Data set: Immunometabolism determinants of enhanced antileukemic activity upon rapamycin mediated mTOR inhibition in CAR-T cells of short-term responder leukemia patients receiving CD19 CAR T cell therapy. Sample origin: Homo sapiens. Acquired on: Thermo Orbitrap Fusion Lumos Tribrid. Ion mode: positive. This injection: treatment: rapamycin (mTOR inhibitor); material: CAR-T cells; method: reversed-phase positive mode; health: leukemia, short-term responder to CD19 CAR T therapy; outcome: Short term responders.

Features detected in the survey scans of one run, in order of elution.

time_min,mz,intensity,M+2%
16.79,235.133,8.1e5,-
16.79,415.232,7.6e5,-
16.79,321.131,6.5e5,-
16.79,794.569,6.4e5,-
16.79,324.150,5.6e5,-
16.79,410.224,5.4e5,-
16.80,385.220,1.7e6,-
16.80,423.199,1.3e6,-
16.80,302.160,8.6e5,-
16.80,337.200,7.7e5,-
16.80,502.269,7.0e5,-
16.80,511.288,5.5e5,-
16.81,808.581,1.6e6,-
16.81,780.553,1.4e6,-
16.81,781.187,1.1e6,-
16.81,327.120,1.1e6,-
16.81,679.448,9.1e5,-
16.81,335.183,9.0e5,-
16.81,523.288,8.3e5,-
16.81,385.162,8.2e5,-
16.81,543.314,7.0e5,-
16.81,649.340,6.1e5,-
16.81,248.059,6.1e5,-
16.81,365.232,5.8e5,-
16.81,403.231,5.7e5,-
16.81,583.346,4.6e5,-
16.82,401.215,2.1e6,-
16.82,281.136,1.8e6,-
16.82,271.115,1.3e6,-
16.82,357.189,1.3e6,-
16.82,429.089,1.0e6,-
16.82,805.553,8.9e5,-
16.82,812.615,8.8e5,-
16.82,519.277,8.4e5,-
16.82,312.150,8.3e5,-
16.82,741.195,8.2e5,-
16.82,768.553,8.1e5,-
16.82,503.108,8.1e5,-
16.82,344.207,6.9e5,-
16.82,253.105,6.8e5,-
16.82,403.173,6.2e5,-
16.82,393.226,5.9e5,-
16.82,289.165,5.0e5,-
16.82,243.123,4.7e5,-
16.82,441.190,4.7e5,-
16.82,537.267,4.7e5,-
16.82,327.179,2.1e6,-
16.82,481.241,1.5e6,-
16.82,525.304,9.4e5,-
16.82,569.293,8.6e5,-
16.82,342.160,8.3e5,-
16.82,158.964,7.8e5,-
16.82,751.545,5.9e5,-
16.82,146.977,5.2e5,-
16.82,752.558,4.1e5,-
16.83,467.262,1.5e6,-
16.83,786.600,1.4e6,-
16.83,401.157,1.0e6,-
16.83,828.550,7.1e5,-
16.83,412.415,6.1e5,-
16.83,509.273,5.9e5,-
16.84,395.388,2.0e6,-
16.84,357.131,1.0e6,-
16.84,105.954,7.8e5,-
16.84,757.557,5.4e5,-
16.84,343.115,5.4e5,-
16.84,422.239,4.7e5,-
16.85,147.984,8.6e5,-
16.85,166.098,5.6e5,-
16.85,376.196,4.8e5,-
16.86,782.188,7.7e5,-
16.86,783.186,6.4e5,-
16.86,166.086,6.1e5,-
16.86,742.196,5.3e5,-
16.86,181.086,5.0e5,-
16.86,225.149,4.7e5,-
16.86,743.194,4.6e5,-
16.87,306.895,7.7e5,-
16.87,797.161,6.4e5,-
16.87,794.568,6.1e5,-
16.87,396.391,5.3e5,-
16.87,138.099,4.0e5,-
16.87,111.044,3.9e5,-
16.88,180.102,1.6e6,-
16.88,337.126,6.1e5,-
16.89,238.907,8.2e5,-
16.89,301.164,5.0e5,-
16.89,284.911,4.8e5,-
16.89,511.289,4.7e5,-
16.90,112.519,9.0e5,-
16.90,760.584,7.9e5,-
16.90,781.556,7.5e5,-
16.90,161.970,5.4e5,-
16.90,422.275,3.5e5,-
16.90,137.060,2.9e5,-
16.91,295.882,5.7e5,-
16.91,398.239,5.4e5,-
16.91,388.833,3.6e5,-
16.91,196.097,3.6e5,-
16.91,112.020,3.2e5,-
